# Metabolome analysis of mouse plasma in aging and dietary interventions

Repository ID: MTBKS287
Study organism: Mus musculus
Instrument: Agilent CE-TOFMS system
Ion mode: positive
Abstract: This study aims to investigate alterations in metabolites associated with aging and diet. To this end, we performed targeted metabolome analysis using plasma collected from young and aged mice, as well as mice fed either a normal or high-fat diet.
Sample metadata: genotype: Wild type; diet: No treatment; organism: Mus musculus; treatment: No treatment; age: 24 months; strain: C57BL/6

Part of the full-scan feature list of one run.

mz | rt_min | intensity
67.342 | 1.09 | 2.5e3
197.229 | 1.09 | 2.5e3
64.840 | 1.09 | 2.2e3
192.987 | 1.10 | 2.8e3
107.069 | 1.12 | 3.8e3
66.512 | 1.13 | 5.1e3
66.616 | 1.14 | 4.4e3
135.028 | 1.14 | 2.6e3
66.898 | 1.15 | 3.4e3
66.785 | 1.16 | 3.9e3
68.023 | 1.17 | 3.9e3
67.026 | 1.17 | 3.3e3
66.399 | 1.19 | 6.1e3
83.149 | 1.19 | 2.6e3
97.212 | 1.19 | 2.3e3
129.033 | 1.20 | 7.0e3
162.996 | 1.20 | 3.3e3
87.080 | 1.20 | 2.6e3
165.059 | 1.22 | 5.5e3
385.299 | 1.22 | 2.2e3
165.063 | 1.23 | 5.0e3
67.475 | 1.23 | 2.3e3
197.224 | 1.24 | 2.6e3
84.959 | 1.24 | 2.4e3
66.898 | 1.25 | 3.4e3
66.230 | 1.26 | 8.5e3
67.171 | 1.27 | 3.4e3
67.337 | 1.27 | 2.6e3
385.292 | 1.28 | 3.0e3
51.105 | 1.29 | 2.5e3
87.077 | 1.29 | 2.5e3
192.994 | 1.30 | 2.6e3
66.964 | 1.33 | 3.1e3
67.011 | 1.33 | 3.1e3
197.229 | 1.35 | 2.3e3
84.073 | 1.35 | 2.3e3
164.991 | 1.37 | 2.9e3
165.021 | 1.37 | 2.2e3
135.024 | 1.40 | 2.9e3
64.019 | 1.40 | 2.8e3
